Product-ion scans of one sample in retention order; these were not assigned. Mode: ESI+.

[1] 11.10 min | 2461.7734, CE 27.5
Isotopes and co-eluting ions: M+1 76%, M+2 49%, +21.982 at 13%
184.074 = 100
786.605 = 12
787.608 = 3
198.090 = 2
185.077 = 2
2395.830 = 1
1481.584 = 1

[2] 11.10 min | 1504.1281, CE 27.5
184.074 = 100
125.000 = 4
786.605 = 4

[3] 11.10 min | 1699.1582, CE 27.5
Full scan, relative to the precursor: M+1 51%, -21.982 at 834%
184.074 = 100
625.521 = 30
626.521 = 24
146.982 = 21
808.585 = 11
750.523 = 10
749.515 = 7
1258.108 = 7
1035.611 = 7
1430.137 = 6

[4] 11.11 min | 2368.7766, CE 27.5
184.074 = 100
786.599 = 14
625.517 = 12
808.588 = 11
749.513 = 8
185.077 = 4
198.090 = 4
603.534 = 3
614.461 = 3
787.607 = 3

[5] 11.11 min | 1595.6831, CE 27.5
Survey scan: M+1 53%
184.074 = 100
625.518 = 29
626.521 = 23
146.982 = 21
749.511 = 12
808.582 = 11
809.588 = 11
750.515 = 9
603.537 = 7
604.540 = 6

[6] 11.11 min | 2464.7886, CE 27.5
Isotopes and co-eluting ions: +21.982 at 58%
184.074 = 100
185.077 = 12
787.602 = 10
788.611 = 5
786.602 = 3
1731.636 = 3
2201.465 = 3
1525.239 = 3
970.592 = 2
1028.872 = 2

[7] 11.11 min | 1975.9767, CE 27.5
184.074 = 100
625.518 = 30
808.587 = 22
749.513 = 20
146.983 = 11
603.539 = 8
786.606 = 6
198.090 = 6
900.085 = 3
1227.221 = 3

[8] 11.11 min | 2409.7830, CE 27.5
184.074 = 100
786.606 = 11
2124.878 = 4
198.090 = 4
625.520 = 4
1915.733 = 3
185.077 = 3
1288.643 = 3
1004.335 = 3
867.072 = 3

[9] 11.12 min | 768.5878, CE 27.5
184.074 = 100
91.954 = 6
86.097 = 4
91.948 = 4
125.000 = 2
507.236 = 2
273.336 = 1
507.325 = 1
539.286 = 1
587.214 = 1

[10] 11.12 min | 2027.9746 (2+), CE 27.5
808.592 = 100
749.515 = 81
625.521 = 72
786.607 = 43
2131.671 = 34
1766.777 = 31
1370.992 = 29
1623.521 = 28
1637.087 = 27
942.683 = 26

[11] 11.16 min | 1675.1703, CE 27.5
184.074 = 100
125.000 = 4
786.604 = 3

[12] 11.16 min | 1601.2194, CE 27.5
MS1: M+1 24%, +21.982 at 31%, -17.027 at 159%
184.074 = 100
185.077 = 15
502.331 = 10
198.089 = 6
186.078 = 5
503.336 = 4
506.361 = 4
125.000 = 3
507.369 = 2
1207.362 = 2

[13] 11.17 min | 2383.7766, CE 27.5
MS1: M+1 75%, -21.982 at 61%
184.074 = 100
625.518 = 43
626.522 = 33
808.583 = 30
749.512 = 28
809.586 = 24
750.514 = 18
810.592 = 13
627.529 = 13
198.090 = 10

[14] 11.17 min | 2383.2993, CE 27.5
184.074 = 100
625.518 = 75
808.587 = 48
626.522 = 47
749.511 = 42
809.589 = 41
750.514 = 32
810.593 = 20
198.090 = 18
627.524 = 16

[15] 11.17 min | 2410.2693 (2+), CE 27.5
786.604 = 100
1572.196 = 39
787.613 = 27
1573.201 = 21
3235.865 = 15
4476.461 = 14
969.689 = 14
928.383 = 12
628.453 = 11
781.457 = 11

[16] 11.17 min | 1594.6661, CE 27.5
625.518 = 100
749.511 = 54
146.982 = 47
808.584 = 45
603.537 = 26
626.522 = 6
184.073 = 6
198.090 = 5
465.240 = 4
750.513 = 4

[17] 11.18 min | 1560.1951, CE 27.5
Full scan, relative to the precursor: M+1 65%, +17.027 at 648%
184.074 = 100
699.070 = 3
275.157 = 3
321.798 = 2
121.008 = 2
133.377 = 2

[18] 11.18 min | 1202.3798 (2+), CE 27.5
625.519 = 100
808.585 = 63
626.520 = 62
749.512 = 61
809.590 = 50
750.513 = 38
603.537 = 26
604.542 = 15
184.074 = 10
751.516 = 8

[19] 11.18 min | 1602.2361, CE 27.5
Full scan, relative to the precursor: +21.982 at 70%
184.074 = 100
185.077 = 19
186.078 = 10
507.219 = 6
507.290 = 4
502.331 = 4
580.131 = 3
507.592 = 3
761.962 = 3
198.090 = 3

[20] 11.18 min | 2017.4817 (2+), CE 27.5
786.606 = 100
787.603 = 39
1573.182 = 31
1572.197 = 27
3684.781 = 12
629.796 = 12
2938.800 = 11
675.896 = 11
764.545 = 8

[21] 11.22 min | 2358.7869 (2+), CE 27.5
786.603 = 100
1572.199 = 26
787.606 = 23
1573.199 = 15
800.617 = 5
808.586 = 3
1574.189 = 2
788.606 = 2
801.620 = 2
749.513 = 2

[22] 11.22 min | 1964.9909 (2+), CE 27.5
786.603 = 100
787.606 = 34
1572.201 = 21
1573.201 = 15
788.606 = 4
800.615 = 4
1574.202 = 4
524.374 = 2
308.067 = 1
801.624 = 1

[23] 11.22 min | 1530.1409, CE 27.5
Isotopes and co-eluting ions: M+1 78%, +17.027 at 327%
184.074 = 100
786.600 = 3
125.000 = 3
1419.009 = 1
715.035 = 1
819.605 = 1
1171.612 = 1
427.721 = 1
186.172 = 1
163.944 = 1

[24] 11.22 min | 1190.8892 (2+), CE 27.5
184.074 = 100
808.588 = 30
625.517 = 29
749.512 = 21
786.608 = 10
626.524 = 10
603.534 = 9
809.593 = 8
1900.187 = 5
506.355 = 5

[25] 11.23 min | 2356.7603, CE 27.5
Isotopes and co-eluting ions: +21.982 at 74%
184.074 = 100
808.585 = 23
749.513 = 20
786.596 = 15
625.522 = 12
1204.867 = 11
626.521 = 11
786.451 = 9
1004.513 = 9
634.181 = 9

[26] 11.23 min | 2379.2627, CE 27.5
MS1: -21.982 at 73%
184.074 = 100
808.585 = 38
625.518 = 37
749.510 = 26
198.089 = 25
502.331 = 23
506.363 = 21
603.534 = 21
626.525 = 12
1199.377 = 12

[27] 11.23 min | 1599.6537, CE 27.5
184.074 = 100
185.077 = 8
125.000 = 3
198.089 = 2
502.331 = 2
812.623 = 1
786.608 = 1
186.078 = 1

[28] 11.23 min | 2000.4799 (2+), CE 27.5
808.586 = 100
625.518 = 71
749.513 = 67
809.592 = 36
750.513 = 23
603.536 = 20
649.517 = 19
626.522 = 19
832.582 = 18
833.590 = 12

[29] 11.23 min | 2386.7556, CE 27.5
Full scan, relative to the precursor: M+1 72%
184.074 = 100
625.516 = 24
808.589 = 22
749.513 = 14
626.526 = 13
185.077 = 10
809.583 = 9
198.089 = 8
1680.683 = 8
522.872 = 6

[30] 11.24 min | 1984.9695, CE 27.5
184.074 = 100
502.330 = 71
506.364 = 40
198.089 = 33
824.553 = 29
603.536 = 19
1198.880 = 18
805.587 = 18
765.479 = 17
1198.383 = 16

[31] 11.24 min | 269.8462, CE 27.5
91.953 = 100
191.061 = 70
189.423 = 67
160.337 = 64
71.174 = 59
132.177 = 58
85.293 = 57
65.543 = 55

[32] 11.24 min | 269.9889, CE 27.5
91.951 = 100
256.954 = 64
57.191 = 58
56.847 = 58
68.867 = 57
54.826 = 51

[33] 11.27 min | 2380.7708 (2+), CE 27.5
808.585 = 100
625.518 = 59
749.511 = 54
809.588 = 26
603.536 = 13
626.523 = 12
750.514 = 12
1594.184 = 10
1595.175 = 6
800.622 = 5

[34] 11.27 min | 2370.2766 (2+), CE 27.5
808.585 = 100
749.512 = 56
625.519 = 54
809.588 = 46
786.602 = 31
626.521 = 20
750.516 = 20
787.603 = 16
603.537 = 12
1594.161 = 12

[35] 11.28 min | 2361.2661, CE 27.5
184.074 = 100
625.519 = 9
185.077 = 9
808.582 = 8
786.602 = 7
787.604 = 6
749.512 = 5
198.089 = 4
809.590 = 3
603.536 = 3

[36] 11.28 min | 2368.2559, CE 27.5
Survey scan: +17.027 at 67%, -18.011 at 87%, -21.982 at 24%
184.074 = 100
625.519 = 60
808.583 = 54
749.510 = 39
626.523 = 24
603.539 = 17
809.588 = 16
198.089 = 15
750.518 = 14
786.613 = 10

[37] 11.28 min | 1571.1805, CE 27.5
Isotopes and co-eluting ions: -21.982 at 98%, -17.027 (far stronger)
184.074 = 100
786.599 = 4
125.000 = 3
198.090 = 2
146.982 = 1

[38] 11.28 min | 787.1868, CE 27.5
184.074 = 100
86.097 = 4
185.077 = 2
91.953 = 2
125.000 = 1

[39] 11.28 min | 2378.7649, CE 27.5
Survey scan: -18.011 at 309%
184.074 = 100
625.518 = 33
502.333 = 27
749.510 = 27
808.584 = 26
626.524 = 15
198.090 = 13
809.591 = 11
603.536 = 10
506.363 = 10

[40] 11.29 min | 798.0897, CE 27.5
184.074 = 100
86.097 = 4
91.950 = 2
185.077 = 1
60.081 = 1
104.107 = 1

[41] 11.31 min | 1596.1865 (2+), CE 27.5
809.588 = 100
626.522 = 90
625.518 = 90
808.585 = 84
810.596 = 78
750.514 = 70
749.511 = 63
786.603 = 34
627.526 = 32
751.518 = 27

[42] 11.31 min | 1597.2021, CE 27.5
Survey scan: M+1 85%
184.074 = 100
146.982 = 9
626.522 = 9
625.518 = 7
185.077 = 5
627.525 = 4
750.516 = 4
810.596 = 4
809.586 = 3
749.510 = 3

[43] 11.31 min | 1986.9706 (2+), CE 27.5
808.585 = 100
625.518 = 70
749.512 = 65
809.588 = 20
603.538 = 15
626.521 = 13
750.514 = 12
1594.172 = 7
800.618 = 4
465.238 = 3

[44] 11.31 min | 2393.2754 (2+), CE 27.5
808.586 = 100
625.518 = 56
749.513 = 54
809.586 = 35
626.522 = 20
832.591 = 14
750.519 = 14
649.518 = 13
773.509 = 11
603.539 = 11

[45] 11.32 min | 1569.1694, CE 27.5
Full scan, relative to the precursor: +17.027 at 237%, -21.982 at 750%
184.074 = 100
625.521 = 30
146.982 = 28
626.523 = 20
599.505 = 16
600.510 = 13
749.515 = 11
782.576 = 11
809.587 = 10
750.517 = 9

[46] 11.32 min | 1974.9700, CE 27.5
625.520 = 100
184.074 = 87
808.584 = 72
146.982 = 52
749.512 = 47
603.538 = 22
809.587 = 20
626.527 = 19
599.508 = 16
750.518 = 16

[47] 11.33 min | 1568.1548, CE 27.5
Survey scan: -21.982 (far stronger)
184.074 = 100
625.521 = 39
146.982 = 28
599.507 = 27
808.591 = 20
782.577 = 19
749.516 = 14
723.507 = 13
603.546 = 11
383.543 = 7

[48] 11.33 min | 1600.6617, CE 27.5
184.074 = 100
185.077 = 12
146.982 = 4
125.000 = 3
198.089 = 3
186.078 = 3
625.519 = 3
506.363 = 2
808.582 = 2
750.508 = 2

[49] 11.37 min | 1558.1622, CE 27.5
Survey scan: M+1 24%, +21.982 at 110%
184.074 = 100
185.078 = 18
649.517 = 16
747.498 = 6
186.078 = 5
164.009 = 5
790.547 = 4
832.938 = 4
493.392 = 3
571.762 = 3

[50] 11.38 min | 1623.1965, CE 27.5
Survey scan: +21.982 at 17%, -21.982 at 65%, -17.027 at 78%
184.074 = 100
625.517 = 13
146.982 = 12
749.514 = 9
808.586 = 9
185.077 = 6
507.363 = 5
626.520 = 5
1598.318 = 5
1598.881 = 5

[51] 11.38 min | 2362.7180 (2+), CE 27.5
808.585 = 100
625.521 = 50
749.515 = 50
809.591 = 35
786.604 = 23
750.517 = 19
626.526 = 18
787.602 = 12
603.533 = 11
1595.196 = 10

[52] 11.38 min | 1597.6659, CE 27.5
184.074 = 100
146.982 = 13
625.519 = 12
626.523 = 11
185.078 = 6
627.526 = 6
808.586 = 5
750.516 = 5
809.587 = 5
749.513 = 5

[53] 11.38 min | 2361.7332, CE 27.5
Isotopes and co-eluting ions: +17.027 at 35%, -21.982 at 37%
184.074 = 100
808.585 = 36
625.518 = 31
749.511 = 20
809.589 = 16
626.522 = 12
603.537 = 10
787.605 = 9
1598.096 = 7
1567.115 = 7

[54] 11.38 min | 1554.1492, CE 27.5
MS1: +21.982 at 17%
184.074 = 100
185.077 = 6
786.603 = 3
125.000 = 3
787.605 = 3

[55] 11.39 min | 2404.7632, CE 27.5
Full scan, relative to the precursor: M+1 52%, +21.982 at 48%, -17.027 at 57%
625.520 = 100
184.074 = 66
808.586 = 63
749.511 = 57
626.525 = 36
809.597 = 32
750.518 = 24
603.543 = 23
507.251 = 20
810.593 = 17

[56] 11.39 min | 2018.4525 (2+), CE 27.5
808.585 = 100
625.518 = 59
749.510 = 47
809.591 = 43
626.525 = 26
750.517 = 15
603.542 = 13
810.596 = 12
1596.179 = 11
2834.374 = 11

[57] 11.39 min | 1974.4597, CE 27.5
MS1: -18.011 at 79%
184.074 = 100
625.518 = 97
749.508 = 54
808.584 = 53
146.982 = 39
198.090 = 24
626.522 = 23
809.580 = 16
603.539 = 14
604.546 = 13

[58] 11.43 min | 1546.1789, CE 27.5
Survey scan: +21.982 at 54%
184.074 = 100
786.609 = 3
125.000 = 2
760.591 = 2
185.077 = 1
198.089 = 1

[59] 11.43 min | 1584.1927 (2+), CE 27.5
808.584 = 100
625.519 = 75
786.602 = 58
749.508 = 51
798.605 = 48
809.590 = 44
626.524 = 41
750.513 = 33
603.538 = 22
502.334 = 21

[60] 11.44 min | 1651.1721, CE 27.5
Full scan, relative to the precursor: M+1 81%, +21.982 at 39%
184.074 = 100
625.523 = 7
146.982 = 5
786.600 = 5
808.588 = 5
626.521 = 3
749.512 = 3
1512.536 = 3
750.510 = 3
125.000 = 3

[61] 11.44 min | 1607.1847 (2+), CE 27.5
625.519 = 100
808.588 = 99
749.514 = 56
626.525 = 33
750.511 = 31
809.589 = 26
637.517 = 25
820.592 = 19
603.540 = 18
832.594 = 16

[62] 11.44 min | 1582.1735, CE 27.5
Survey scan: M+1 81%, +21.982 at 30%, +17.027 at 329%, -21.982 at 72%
184.074 = 100
625.518 = 51
146.982 = 43
749.513 = 27
808.586 = 23
626.521 = 17
599.502 = 12
603.537 = 11
613.520 = 10
750.507 = 8

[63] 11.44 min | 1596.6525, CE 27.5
184.074 = 100
625.518 = 36
146.982 = 34
626.522 = 30
750.514 = 17
809.588 = 16
749.511 = 14
627.525 = 13
808.584 = 12
810.592 = 9

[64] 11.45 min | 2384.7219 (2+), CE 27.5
808.585 = 100
625.519 = 63
749.512 = 53
809.589 = 38
626.518 = 25
750.517 = 17
603.535 = 15
810.595 = 13
812.524 = 12
1598.091 = 7

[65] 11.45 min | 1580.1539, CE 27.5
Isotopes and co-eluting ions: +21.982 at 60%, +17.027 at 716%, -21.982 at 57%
184.074 = 100
146.981 = 16
625.520 = 13
812.518 = 8
749.505 = 8
604.550 = 7
1043.960 = 7
1243.918 = 6
441.936 = 5
505.038 = 5

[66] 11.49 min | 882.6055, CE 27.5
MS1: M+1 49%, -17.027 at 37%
91.951 = 100
870.836 = 14
456.446 = 13
67.997 = 11
112.125 = 11

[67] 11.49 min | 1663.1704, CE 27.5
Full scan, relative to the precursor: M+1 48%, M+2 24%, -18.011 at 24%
625.519 = 100
749.511 = 68
146.982 = 55
808.585 = 53
626.523 = 46
809.592 = 22
603.538 = 21
750.516 = 20
604.537 = 12
198.089 = 10

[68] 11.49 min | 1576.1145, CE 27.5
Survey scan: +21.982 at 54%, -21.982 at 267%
184.074 = 100
625.517 = 32
185.078 = 22
749.512 = 17
808.587 = 16
146.982 = 16
603.542 = 10
186.078 = 8
788.604 = 4
1056.568 = 3

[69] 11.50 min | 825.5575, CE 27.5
184.074 = 100
185.078 = 11
86.097 = 6
162.956 = 5
125.000 = 1

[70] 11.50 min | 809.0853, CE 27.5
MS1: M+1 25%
146.982 = 100
625.519 = 43
86.097 = 29
184.074 = 23
603.538 = 15
626.522 = 10
749.511 = 10
95.086 = 4
604.537 = 3
91.953 = 3

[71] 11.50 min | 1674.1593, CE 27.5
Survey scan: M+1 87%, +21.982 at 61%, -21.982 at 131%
625.513 = 100
146.982 = 74
808.585 = 60
626.522 = 47
749.516 = 45
184.074 = 28
750.523 = 24
554.424 = 21
491.765 = 21
839.412 = 21

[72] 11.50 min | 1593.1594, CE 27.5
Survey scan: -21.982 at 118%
625.519 = 100
146.982 = 93
184.073 = 63
808.586 = 53
749.516 = 29
751.164 = 26
599.505 = 26
539.318 = 25
685.030 = 24
585.288 = 23

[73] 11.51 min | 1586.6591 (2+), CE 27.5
625.513 = 100
808.586 = 68
749.514 = 55
809.583 = 47
626.523 = 46
750.518 = 37
1717.630 = 35
1580.694 = 29
1174.511 = 27
454.560 = 21

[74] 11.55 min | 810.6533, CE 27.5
184.074 = 100
86.097 = 6
146.982 = 6
627.528 = 3
185.077 = 2
125.000 = 1
91.952 = 1

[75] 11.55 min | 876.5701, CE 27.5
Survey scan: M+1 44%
146.982 = 100
625.518 = 89
749.512 = 38
86.097 = 34
808.584 = 27
603.537 = 23
465.238 = 5
91.954 = 3
184.074 = 2
95.086 = 2

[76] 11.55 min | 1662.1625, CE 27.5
625.519 = 100
749.513 = 74
808.584 = 67
146.982 = 41
603.535 = 19
184.073 = 12
1109.831 = 9
1235.869 = 9
435.881 = 7
198.088 = 6

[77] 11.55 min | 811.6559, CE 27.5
184.074 = 100
185.077 = 12
86.097 = 5
146.982 = 3
125.000 = 1

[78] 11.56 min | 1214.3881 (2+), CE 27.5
625.520 = 100
749.509 = 84
808.586 = 75
626.526 = 32
651.533 = 31
834.606 = 28
603.537 = 24
750.514 = 24
809.589 = 24
775.523 = 23

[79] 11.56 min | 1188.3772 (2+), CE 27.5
749.511 = 100
625.514 = 96
808.586 = 83
809.588 = 75
626.522 = 54
599.496 = 43
2248.090 = 34
577.530 = 32
507.000 = 31
782.581 = 31

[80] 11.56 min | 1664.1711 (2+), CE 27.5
808.587 = 100
809.593 = 85
750.514 = 82
625.516 = 71
626.521 = 63
749.511 = 59
810.596 = 47
751.520 = 19
2178.198 = 19
386.087 = 17

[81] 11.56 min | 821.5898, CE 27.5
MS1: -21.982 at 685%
184.074 = 100
185.078 = 13
146.982 = 12
86.097 = 11
638.522 = 10
91.955 = 4
91.949 = 4
373.312 = 3
641.962 = 3
724.958 = 3

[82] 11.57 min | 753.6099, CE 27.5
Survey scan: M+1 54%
184.074 = 100
389.306 = 8
390.310 = 7
86.097 = 5
91.948 = 5
91.954 = 5
364.262 = 4
217.762 = 3
384.182 = 3
234.853 = 3

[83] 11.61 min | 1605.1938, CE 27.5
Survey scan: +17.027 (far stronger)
184.074 = 100
146.982 = 25
676.543 = 15
675.533 = 12
625.527 = 11
492.209 = 10
677.541 = 9
1132.082 = 8
464.118 = 7
387.717 = 7

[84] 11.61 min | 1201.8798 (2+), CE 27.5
749.516 = 100
625.518 = 63
1070.519 = 52
651.535 = 49
1278.272 = 49
603.536 = 49
808.590 = 43
628.289 = 35
274.085 = 33
240.695 = 31

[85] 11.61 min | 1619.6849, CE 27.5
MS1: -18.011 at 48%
184.074 = 100
146.982 = 96
625.516 = 93
675.539 = 45
749.516 = 37
651.538 = 35
808.581 = 30
676.543 = 26
834.605 = 25
1598.044 = 20

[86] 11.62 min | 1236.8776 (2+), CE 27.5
1397.832 = 100
1336.110 = 100
629.184 = 88
237.768 = 57
230.975 = 53
259.334 = 50
209.374 = 48

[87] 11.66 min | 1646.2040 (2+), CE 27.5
651.534 = 100
834.600 = 94
775.527 = 61
675.532 = 16
629.553 = 15
799.530 = 10
749.508 = 8
808.582 = 8
676.536 = 8
625.521 = 8

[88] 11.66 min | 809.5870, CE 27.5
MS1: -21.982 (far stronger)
184.074 = 100
146.982 = 34
626.523 = 17
86.097 = 15
604.540 = 6
750.517 = 3
91.953 = 2
809.582 = 2
185.077 = 2
95.086 = 2

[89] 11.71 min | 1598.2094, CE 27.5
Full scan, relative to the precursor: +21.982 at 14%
184.074 = 100
812.618 = 3
125.000 = 2
786.602 = 2
198.090 = 2

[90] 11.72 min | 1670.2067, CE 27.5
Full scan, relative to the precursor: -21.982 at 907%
675.535 = 100
651.535 = 72
146.982 = 39
799.527 = 37
775.530 = 27
858.602 = 24
834.605 = 22
629.552 = 15
653.556 = 8
198.090 = 7

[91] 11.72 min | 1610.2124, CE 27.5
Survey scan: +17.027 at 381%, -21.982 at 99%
184.074 = 100
146.982 = 3
125.000 = 3
651.535 = 3
836.621 = 2
774.610 = 2
652.544 = 2
198.089 = 2
614.530 = 1
185.077 = 1

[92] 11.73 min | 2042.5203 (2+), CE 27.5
834.601 = 100
651.535 = 94
775.526 = 69
835.603 = 62
812.618 = 56
652.538 = 39
776.532 = 38
836.613 = 34
675.530 = 30
799.531 = 26

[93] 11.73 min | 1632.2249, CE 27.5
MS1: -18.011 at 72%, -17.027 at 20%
184.074 = 100
675.534 = 10
146.982 = 9
651.542 = 7
613.523 = 3
957.515 = 3
858.601 = 3
125.000 = 3
737.513 = 3
805.832 = 3

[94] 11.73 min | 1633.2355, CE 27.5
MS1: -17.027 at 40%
184.074 = 100
651.537 = 11
146.982 = 9
675.535 = 6
775.530 = 6
185.077 = 6
834.602 = 4
198.090 = 4
676.542 = 3
776.541 = 3

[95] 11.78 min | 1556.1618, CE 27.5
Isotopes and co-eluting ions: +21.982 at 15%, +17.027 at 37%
184.074 = 100
812.619 = 4
125.000 = 4

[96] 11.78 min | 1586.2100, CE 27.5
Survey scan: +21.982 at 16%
184.074 = 100
125.000 = 3
812.617 = 3
774.604 = 2
198.090 = 2

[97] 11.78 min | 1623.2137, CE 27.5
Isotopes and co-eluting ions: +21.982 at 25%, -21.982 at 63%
184.074 = 100
185.078 = 4
651.537 = 3
146.982 = 3
125.000 = 2
775.533 = 2
652.541 = 2
198.090 = 1
812.620 = 1
625.524 = 1

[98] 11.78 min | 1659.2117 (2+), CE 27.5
651.534 = 100
834.601 = 88
775.527 = 66
675.534 = 55
835.605 = 40
652.538 = 40
799.529 = 30
858.603 = 28
776.530 = 25
676.539 = 23

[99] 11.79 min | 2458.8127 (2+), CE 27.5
834.600 = 100
651.535 = 72
775.528 = 63
835.603 = 33
652.536 = 22
776.531 = 19
629.551 = 13
858.602 = 11
675.540 = 10
799.531 = 9

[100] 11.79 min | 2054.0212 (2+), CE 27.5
834.600 = 100
651.534 = 85
775.527 = 59
835.605 = 49
652.538 = 41
776.530 = 33
836.610 = 16
629.553 = 15
653.544 = 12
858.602 = 9

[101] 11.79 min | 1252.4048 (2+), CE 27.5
651.535 = 100
675.535 = 75
652.537 = 60
775.526 = 59
834.601 = 57
835.607 = 39
676.537 = 39
776.527 = 35
799.525 = 30
858.604 = 25

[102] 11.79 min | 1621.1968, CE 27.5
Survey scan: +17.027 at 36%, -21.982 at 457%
146.982 = 100
651.533 = 85
184.074 = 80
625.520 = 54
652.539 = 50
775.530 = 34
808.590 = 32
834.605 = 28
776.535 = 26
626.520 = 26

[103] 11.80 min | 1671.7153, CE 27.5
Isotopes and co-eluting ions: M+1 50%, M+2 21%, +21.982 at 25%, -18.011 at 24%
675.535 = 100
676.537 = 82
651.535 = 76
146.982 = 63
652.537 = 53
184.074 = 42
799.529 = 38
775.528 = 31
800.530 = 27
834.599 = 26

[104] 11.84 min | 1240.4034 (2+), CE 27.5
651.534 = 100
834.600 = 60
775.527 = 57
652.537 = 25
629.553 = 18
835.605 = 17
776.529 = 16
630.557 = 4
198.089 = 3
491.256 = 3

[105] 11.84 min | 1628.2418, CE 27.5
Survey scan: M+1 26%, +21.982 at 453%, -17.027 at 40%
184.074 = 100
185.078 = 17
651.534 = 14
146.982 = 10
834.600 = 9
652.534 = 6
186.079 = 5
775.520 = 5
198.090 = 4
125.000 = 3

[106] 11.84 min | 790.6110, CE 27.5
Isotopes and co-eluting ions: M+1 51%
184.074 = 100
185.077 = 4
186.078 = 4
86.097 = 3
91.950 = 3
104.107 = 1
125.000 = 1

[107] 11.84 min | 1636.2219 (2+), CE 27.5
651.534 = 100
834.600 = 98
775.530 = 68
652.539 = 55
835.609 = 49
776.532 = 38
812.619 = 33
528.350 = 20
813.627 = 16
630.560 = 14

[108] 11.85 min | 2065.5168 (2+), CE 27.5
834.601 = 100
651.534 = 95
775.526 = 58
835.603 = 46
652.536 = 39
776.530 = 27
675.532 = 27
858.602 = 25
799.526 = 22
676.540 = 15

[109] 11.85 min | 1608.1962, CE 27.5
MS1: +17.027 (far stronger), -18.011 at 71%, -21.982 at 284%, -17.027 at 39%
184.074 = 100
651.533 = 44
146.982 = 35
613.519 = 33
834.595 = 19
796.587 = 18
775.534 = 15
737.516 = 15
591.537 = 12
629.553 = 9

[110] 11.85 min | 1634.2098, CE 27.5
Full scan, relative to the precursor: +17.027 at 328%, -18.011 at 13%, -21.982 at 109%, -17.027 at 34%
184.074 = 100
651.533 = 96
146.982 = 72
834.603 = 42
775.528 = 41
652.541 = 35
675.533 = 20
625.518 = 18
835.608 = 17
776.535 = 16

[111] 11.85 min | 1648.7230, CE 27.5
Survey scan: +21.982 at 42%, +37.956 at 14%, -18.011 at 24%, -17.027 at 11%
184.074 = 100
652.537 = 10
651.534 = 8
146.982 = 7
776.530 = 4
653.540 = 4
836.613 = 4
125.000 = 3
835.604 = 3
775.525 = 3

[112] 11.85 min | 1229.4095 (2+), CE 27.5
184.074 = 100
651.535 = 74
652.538 = 47
834.604 = 39
775.531 = 29
776.527 = 24
835.608 = 19
812.616 = 15
653.541 = 14
629.558 = 13

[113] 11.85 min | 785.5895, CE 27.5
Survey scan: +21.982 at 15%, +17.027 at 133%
184.074 = 100
185.077 = 10
86.097 = 3
91.953 = 2
125.000 = 1

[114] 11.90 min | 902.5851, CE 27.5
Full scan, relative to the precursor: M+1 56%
651.535 = 100
146.982 = 84
86.097 = 38
775.527 = 36
629.553 = 23
834.601 = 22
91.954 = 6
91.948 = 3
188.009 = 3
491.255 = 2

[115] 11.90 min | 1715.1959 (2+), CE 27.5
834.602 = 100
651.534 = 86
775.528 = 68
835.603 = 46
652.539 = 31
776.531 = 26
629.556 = 17
630.557 = 7
3185.604 = 6
808.583 = 6

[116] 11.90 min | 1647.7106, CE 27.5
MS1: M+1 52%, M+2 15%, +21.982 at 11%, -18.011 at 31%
651.534 = 100
652.538 = 75
146.982 = 57
184.074 = 45
775.527 = 39
834.600 = 36
776.530 = 34
835.604 = 32
629.552 = 21
630.556 = 14

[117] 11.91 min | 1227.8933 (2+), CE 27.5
651.534 = 100
834.603 = 56
775.525 = 50
625.518 = 37
808.581 = 31
652.539 = 31
749.504 = 23
835.594 = 23
776.527 = 20
629.555 = 18

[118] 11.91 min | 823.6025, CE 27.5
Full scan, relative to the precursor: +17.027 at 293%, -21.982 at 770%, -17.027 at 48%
184.074 = 100
146.982 = 23
640.537 = 11
185.077 = 11
86.097 = 11
91.954 = 8
618.552 = 6
91.948 = 4
186.078 = 2
764.527 = 2

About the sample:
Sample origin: Mus musculus
Mass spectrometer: Thermo Q Exactive Orbitrap
Study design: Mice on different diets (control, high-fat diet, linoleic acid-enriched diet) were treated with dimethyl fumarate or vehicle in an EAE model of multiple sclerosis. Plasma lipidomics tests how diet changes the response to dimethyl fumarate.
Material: blood plasma
Medium: linoleic acid-enriched diet
Treatment: vehicle
Sample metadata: diet: LA; chromatography: Reversed phase; Thermo Acclaim C30 (150 x 2.1mm,3um)
Study: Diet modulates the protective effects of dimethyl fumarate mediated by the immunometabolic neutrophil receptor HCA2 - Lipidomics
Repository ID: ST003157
